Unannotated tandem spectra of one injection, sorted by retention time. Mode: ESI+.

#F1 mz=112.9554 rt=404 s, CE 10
tall (above 40% of base peak): m/z 65.1107, 94.2447, 96.8090

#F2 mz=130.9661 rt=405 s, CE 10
medium (10-40%): m/z 53.2865, 68.3423, 82.8844, 87.1382, 113.3097, 118.8818, 123.7123, 129.0892
tall (above 40% of base peak): m/z 82.5647

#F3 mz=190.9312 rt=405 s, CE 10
tall (above 40% of base peak): m/z 66.5434, 67.7099, 72.5695, 88.1575, 97.1955, 105.5574, 118.1173, 123.2743, 131.3950, 133.0834, 137.0562, 160.7723

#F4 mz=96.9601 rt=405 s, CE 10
tall (above 40% of base peak): m/z 69.1099, 76.0011

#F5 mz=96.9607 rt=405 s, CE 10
short (below 10%): m/z 79.0938
tall (above 40% of base peak): m/z 79.0575

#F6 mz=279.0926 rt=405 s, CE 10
short (below 10%): m/z 93.1250, 95.0027, 125.0186, 153.9202, 154.0790, 172.8622, 173.0531, 183.0333, 201.0511, 202.0431, 213.8897
medium (10-40%): m/z 201.0440, 266.9912
tall (above 40% of base peak): m/z 279.0888

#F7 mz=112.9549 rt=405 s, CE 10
tall (above 40% of base peak): m/z 50.0929, 70.1457, 74.6016, 90.5519, 93.8222, 96.7228, 97.5686, 107.7275

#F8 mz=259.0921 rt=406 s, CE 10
medium (10-40%): m/z 68.9437, 97.8986, 103.0642, 109.1268, 125.9391, 178.1464
tall (above 40% of base peak): m/z 117.0305, 175.0795, 195.2402, 205.8306

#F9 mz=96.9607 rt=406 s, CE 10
tall (above 40% of base peak): m/z 58.9775, 59.4096, 67.3187, 71.2017, 86.6277, 88.2561

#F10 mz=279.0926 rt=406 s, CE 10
medium (10-40%): m/z 117.9571, 129.0681, 132.8798, 139.9908, 154.0756, 171.0351, 192.8899, 195.9126, 196.9126, 199.0282, 206.1213, 223.0239, 239.8141
tall (above 40% of base peak): m/z 279.0900

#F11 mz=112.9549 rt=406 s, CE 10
medium (10-40%): m/z 66.9058, 71.6546, 98.8458, 109.1119
tall (above 40% of base peak): m/z 51.3625, 63.1107, 92.6469, 101.6470

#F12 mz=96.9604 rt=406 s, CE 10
short (below 10%): m/z 86.6564, 95.4329
medium (10-40%): m/z 76.6140
tall (above 40% of base peak): m/z 86.6181

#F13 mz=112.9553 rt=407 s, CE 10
tall (above 40% of base peak): m/z 59.4001, 67.2207, 67.2262, 111.3472

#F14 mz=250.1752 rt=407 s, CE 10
medium (10-40%): m/z 103.9492, 134.8981, 147.1152, 156.1209, 169.8612, 176.9557, 181.9356, 191.9286, 208.1137
tall (above 40% of base peak): m/z 149.9036, 190.9337

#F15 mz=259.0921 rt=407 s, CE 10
medium (10-40%): m/z 114.9452, 140.8649, 176.8973, 218.2071
tall (above 40% of base peak): m/z 225.9623

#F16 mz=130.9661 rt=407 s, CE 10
tall (above 40% of base peak): m/z 64.9432, 65.2775, 72.1623, 81.1319, 106.0170, 124.9649

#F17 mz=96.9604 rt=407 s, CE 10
tall (above 40% of base peak): m/z 68.8709, 73.2852, 74.0637

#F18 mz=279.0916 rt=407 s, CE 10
medium (10-40%): m/z 95.0036, 110.9747, 133.8751, 198.9372, 222.9048
tall (above 40% of base peak): m/z 201.0461, 279.0896

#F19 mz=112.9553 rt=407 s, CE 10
tall (above 40% of base peak): m/z 71.4753, 75.0254, 107.4229

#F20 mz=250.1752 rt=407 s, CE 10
medium (10-40%): m/z 78.8742, 96.9477, 168.9062
tall (above 40% of base peak): m/z 132.9026, 133.9069, 149.9031

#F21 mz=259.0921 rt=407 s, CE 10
medium (10-40%): m/z 91.9950, 239.2487
tall (above 40% of base peak): m/z 125.9735, 201.8847, 202.1335, 220.9336

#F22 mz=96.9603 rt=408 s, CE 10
medium (10-40%): m/z 66.7393, 68.2607, 87.2191, 91.3324
tall (above 40% of base peak): m/z 64.8915

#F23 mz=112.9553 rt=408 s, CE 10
medium (10-40%): m/z 61.9652, 81.8060, 99.4925
tall (above 40% of base peak): m/z 54.7834

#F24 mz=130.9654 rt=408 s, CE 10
tall (above 40% of base peak): m/z 84.0554

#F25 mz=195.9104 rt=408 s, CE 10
tall (above 40% of base peak): m/z 84.8688, 89.1247, 122.0186, 142.9996, 148.1837

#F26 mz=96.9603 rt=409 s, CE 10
tall (above 40% of base peak): m/z 50.6258, 60.5351, 64.1707, 67.7431, 81.4764

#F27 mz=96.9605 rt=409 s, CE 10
tall (above 40% of base peak): m/z 55.0509, 55.9065, 66.9818, 71.8841, 71.9230

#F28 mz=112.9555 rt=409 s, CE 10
medium (10-40%): m/z 70.7821, 75.2676, 101.4143
tall (above 40% of base peak): m/z 60.5456

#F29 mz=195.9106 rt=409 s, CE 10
tall (above 40% of base peak): m/z 68.9646, 96.9607, 123.0424, 156.9767, 176.8144

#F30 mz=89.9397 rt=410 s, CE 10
tall (above 40% of base peak): m/z 69.5175, 69.7998, 74.2209

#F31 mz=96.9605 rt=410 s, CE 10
tall (above 40% of base peak): m/z 58.7829, 64.1900, 67.7936, 72.4070

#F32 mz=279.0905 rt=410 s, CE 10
medium (10-40%): m/z 71.0199, 172.8571, 174.9030, 175.8655, 213.8865
tall (above 40% of base peak): m/z 154.8753, 201.0423, 279.0895

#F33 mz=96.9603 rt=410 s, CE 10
short (below 10%): m/z 57.1604, 62.5698, 67.6216, 67.9106, 72.3081, 73.4208, 83.4514, 83.7246, 85.1751, 90.2091
medium (10-40%): m/z 77.4962
tall (above 40% of base peak): m/z 72.2737

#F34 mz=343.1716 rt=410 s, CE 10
medium (10-40%): m/z 102.8690, 140.9670, 144.0000, 144.1036, 189.9509, 204.8919, 237.8420
tall (above 40% of base peak): m/z 215.9349, 343.1705

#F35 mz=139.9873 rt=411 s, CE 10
tall (above 40% of base peak): m/z 67.4608, 68.8212

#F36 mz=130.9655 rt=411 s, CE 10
tall (above 40% of base peak): m/z 85.9514, 95.0549, 104.0583, 116.9714, 125.8313

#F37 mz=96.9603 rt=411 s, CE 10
tall (above 40% of base peak): m/z 57.7317, 63.1594, 67.2011, 78.1911, 88.2973, 89.0456

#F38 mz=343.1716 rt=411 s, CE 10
medium (10-40%): m/z 68.0562, 86.0644, 103.8935, 121.9253, 139.1380, 285.8239, 296.1373, 298.1712, 340.8710
tall (above 40% of base peak): m/z 297.1599, 343.1665, 343.1750

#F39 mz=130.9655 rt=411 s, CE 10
tall (above 40% of base peak): m/z 52.6174, 76.4515, 80.4523, 108.2394

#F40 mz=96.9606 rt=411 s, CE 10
tall (above 40% of base peak): m/z 61.6780, 68.9301, 81.7986, 86.5929

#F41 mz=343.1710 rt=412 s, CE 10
short (below 10%): m/z 149.9191, 185.9965, 315.1177
medium (10-40%): m/z 109.9193, 180.1507, 222.9096, 228.0998
tall (above 40% of base peak): m/z 343.1698

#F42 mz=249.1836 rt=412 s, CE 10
medium (10-40%): m/z 107.9145, 122.9458, 128.0641, 179.2245, 191.9269, 197.2475
tall (above 40% of base peak): m/z 123.0786, 147.1130, 149.9045, 150.0352, 153.1414, 170.9002, 173.1346, 206.8350

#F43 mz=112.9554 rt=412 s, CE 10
tall (above 40% of base peak): m/z 70.3380

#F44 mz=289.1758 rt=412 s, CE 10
medium (10-40%): m/z 96.9929, 157.8953, 189.0033
tall (above 40% of base peak): m/z 238.7453, 289.1739

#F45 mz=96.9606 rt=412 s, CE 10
tall (above 40% of base peak): m/z 59.4138, 71.1320, 76.0183

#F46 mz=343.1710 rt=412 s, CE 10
medium (10-40%): m/z 94.0348, 104.8535, 117.1062, 201.0418, 258.8589, 272.0920, 276.1009, 297.1665, 319.2738
tall (above 40% of base peak): m/z 258.3022, 343.1716

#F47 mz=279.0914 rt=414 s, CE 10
short (below 10%): m/z 59.0041, 127.9643, 150.0576, 163.8271, 221.9263
medium (10-40%): m/z 123.9954, 141.0711, 156.8842, 160.0078, 270.7860, 279.0946
tall (above 40% of base peak): m/z 201.0426, 279.0880

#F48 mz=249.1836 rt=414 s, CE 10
medium (10-40%): m/z 127.9157, 130.8641, 133.9041, 157.0996, 235.8477
tall (above 40% of base peak): m/z 122.0696, 150.9138, 173.1301, 173.9187, 190.9339, 191.9339, 207.9008

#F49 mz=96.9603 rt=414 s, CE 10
tall (above 40% of base peak): m/z 55.6212, 75.8410, 78.2821, 87.6620

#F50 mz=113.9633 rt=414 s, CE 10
tall (above 40% of base peak): m/z 50.1740, 68.0345, 70.2713, 72.2677, 74.3692, 81.0591, 85.5542, 99.8350

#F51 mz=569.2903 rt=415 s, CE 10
medium (10-40%): m/z 241.8414, 290.8197, 290.8377, 313.1841, 332.8619, 387.2878
tall (above 40% of base peak): m/z 109.0259, 183.0996, 221.8764, 482.1616, 537.2837

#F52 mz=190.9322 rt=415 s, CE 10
short (below 10%): m/z 53.0775, 101.0001, 101.0286, 101.9137, 109.9695, 149.9879
tall (above 40% of base peak): m/z 100.9592

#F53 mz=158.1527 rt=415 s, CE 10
tall (above 40% of base peak): m/z 102.0924, 110.1185, 115.9620, 117.9565, 141.0711, 158.1490, 158.1562

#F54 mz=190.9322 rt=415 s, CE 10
tall (above 40% of base peak): m/z 54.7090, 61.5421, 64.7461, 69.5702, 76.6608, 104.5839, 115.2194, 129.9135, 132.4738, 141.4061, 168.6622, 175.2933

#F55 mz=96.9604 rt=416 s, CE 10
tall (above 40% of base peak): m/z 51.8569, 63.7302, 72.5108, 84.4950

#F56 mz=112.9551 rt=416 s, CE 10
tall (above 40% of base peak): m/z 70.0687, 85.9776, 101.9732

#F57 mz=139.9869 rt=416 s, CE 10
medium (10-40%): m/z 64.8843, 67.9789
tall (above 40% of base peak): m/z 59.0110, 65.8918, 69.8827, 100.9536

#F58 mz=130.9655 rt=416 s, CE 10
tall (above 40% of base peak): m/z 66.1102, 72.0890, 72.4578, 74.9682, 82.9389, 85.7759, 104.7538, 123.8265

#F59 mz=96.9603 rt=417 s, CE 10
tall (above 40% of base peak): m/z 54.9566, 66.0366, 71.0655, 77.9157, 80.9115, 84.8818

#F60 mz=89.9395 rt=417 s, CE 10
tall (above 40% of base peak): m/z 58.2079, 63.4929, 77.4916

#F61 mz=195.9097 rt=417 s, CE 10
medium (10-40%): m/z 133.1253, 146.0681, 165.9256, 172.8392
tall (above 40% of base peak): m/z 149.0910, 169.1002

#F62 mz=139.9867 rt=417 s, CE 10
medium (10-40%): m/z 57.2134, 67.3792, 76.8744, 81.6840, 86.5213, 90.8599, 112.3131, 118.6292, 120.7554, 121.4507, 127.3950
tall (above 40% of base peak): m/z 80.7543, 98.9596

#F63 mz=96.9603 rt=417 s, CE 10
tall (above 40% of base peak): m/z 60.4245, 64.7930, 71.1264, 78.4039, 80.5313

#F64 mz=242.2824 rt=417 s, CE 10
medium (10-40%): m/z 71.0140, 113.9579, 174.8804, 201.1047
tall (above 40% of base peak): m/z 242.2799

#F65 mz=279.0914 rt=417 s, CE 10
medium (10-40%): m/z 97.8967, 133.9115, 155.0815, 157.0226, 172.8310
tall (above 40% of base peak): m/z 201.0433, 231.8961, 279.0898

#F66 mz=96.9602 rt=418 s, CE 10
medium (10-40%): m/z 56.3145, 60.0259, 66.1929, 68.4862, 80.2183, 87.5290, 87.6088, 92.2147
tall (above 40% of base peak): m/z 64.1776

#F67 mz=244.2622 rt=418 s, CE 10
tall (above 40% of base peak): m/z 144.0021, 148.9176, 187.0971, 188.8055, 203.0122, 234.0644, 244.2636

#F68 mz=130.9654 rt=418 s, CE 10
tall (above 40% of base peak): m/z 74.8925, 93.9796, 96.8874, 96.9024

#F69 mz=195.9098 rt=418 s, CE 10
medium (10-40%): m/z 90.9428, 123.8666, 127.1510, 133.1745, 144.8245
tall (above 40% of base peak): m/z 53.9900, 96.9602, 112.9650

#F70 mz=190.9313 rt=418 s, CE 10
medium (10-40%): m/z 66.0362, 104.9463, 130.1030, 134.9076
tall (above 40% of base peak): m/z 105.0692, 189.0695

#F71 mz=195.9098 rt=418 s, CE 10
tall (above 40% of base peak): m/z 75.0760, 86.9470, 125.9267, 149.0964, 182.1648

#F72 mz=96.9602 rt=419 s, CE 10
medium (10-40%): m/z 53.6852, 60.6541, 62.5735, 67.1249, 67.3875, 69.7015, 70.2097, 70.8364, 73.5744, 81.2704, 82.1405
tall (above 40% of base peak): m/z 52.7626, 78.4690

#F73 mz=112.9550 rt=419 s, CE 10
medium (10-40%): m/z 50.4726, 51.9949, 53.8989, 58.4299, 63.8131, 70.3207, 72.3983, 110.8206
tall (above 40% of base peak): m/z 53.7126, 77.7410, 86.9736

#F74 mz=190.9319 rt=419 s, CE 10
tall (above 40% of base peak): m/z 114.8537, 135.9504, 145.9351, 148.0706, 154.0025

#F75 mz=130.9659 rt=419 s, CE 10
medium (10-40%): m/z 63.2270, 69.4390, 72.9179, 74.6884, 77.6708, 117.9015
tall (above 40% of base peak): m/z 118.1916

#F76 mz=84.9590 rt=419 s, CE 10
tall (above 40% of base peak): m/z 67.6439, 73.2060, 82.2443

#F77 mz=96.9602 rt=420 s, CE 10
tall (above 40% of base peak): m/z 50.6755, 70.0544

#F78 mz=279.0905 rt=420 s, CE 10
medium (10-40%): m/z 65.9723, 122.9977, 173.0494, 195.9109, 200.8552, 216.8529, 242.0182
tall (above 40% of base peak): m/z 201.0427, 279.0876

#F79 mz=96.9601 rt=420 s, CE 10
medium (10-40%): m/z 53.4826, 67.7506, 73.5229, 73.8935, 74.1887, 77.1668
tall (above 40% of base peak): m/z 68.6359

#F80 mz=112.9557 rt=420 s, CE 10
tall (above 40% of base peak): m/z 65.7727, 72.4187

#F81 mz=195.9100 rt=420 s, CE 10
medium (10-40%): m/z 68.0619, 106.0188, 113.9642, 131.9729, 155.9073
tall (above 40% of base peak): m/z 96.9600, 115.9628, 166.8333

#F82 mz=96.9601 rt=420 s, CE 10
tall (above 40% of base peak): m/z 60.6521, 69.9985, 82.0143

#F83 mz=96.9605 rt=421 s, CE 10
tall (above 40% of base peak): m/z 50.8250, 66.8554, 78.0067

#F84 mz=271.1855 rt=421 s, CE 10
medium (10-40%): m/z 70.8943, 120.8953, 190.9435, 229.8632, 231.8622, 234.2298, 237.0058, 243.2078
tall (above 40% of base peak): m/z 271.1822, 271.1882

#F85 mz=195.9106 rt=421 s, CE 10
medium (10-40%): m/z 50.5623, 66.6169, 75.4022, 82.3275, 83.4054, 85.4132, 88.3239, 105.6493, 112.1482, 131.9202, 137.2838, 141.2524, 167.7351
tall (above 40% of base peak): m/z 107.0850

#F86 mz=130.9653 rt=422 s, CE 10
tall (above 40% of base peak): m/z 51.0390, 71.9282, 71.9434, 91.0536, 115.9657, 121.0652

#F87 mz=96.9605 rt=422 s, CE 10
tall (above 40% of base peak): m/z 51.1484, 51.5482, 56.3702, 76.9723, 79.7441, 86.4687, 88.8031

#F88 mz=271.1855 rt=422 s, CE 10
medium (10-40%): m/z 190.8764, 192.9868, 200.0698, 212.8647, 219.9956, 223.8077
tall (above 40% of base peak): m/z 271.1866

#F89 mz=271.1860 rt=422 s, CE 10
medium (10-40%): m/z 73.9847, 95.8610, 100.1059, 116.9998, 128.8707, 135.1174, 156.0534, 156.9027, 222.2539, 231.1245, 238.2423, 267.9383
tall (above 40% of base peak): m/z 96.0960, 271.1844

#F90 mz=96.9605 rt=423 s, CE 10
medium (10-40%): m/z 51.8182, 64.7793, 70.0822, 72.2728, 75.9271, 78.0125, 82.6872
tall (above 40% of base peak): m/z 75.3278

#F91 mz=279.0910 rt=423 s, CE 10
short (below 10%): m/z 80.0951, 143.1688, 183.0331, 207.0996, 218.9271
medium (10-40%): m/z 132.9274, 139.0520, 149.9051, 173.0495, 197.0699, 201.0435, 202.0484, 237.1269
tall (above 40% of base peak): m/z 279.0889

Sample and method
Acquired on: Waters SYNAPT G2-S
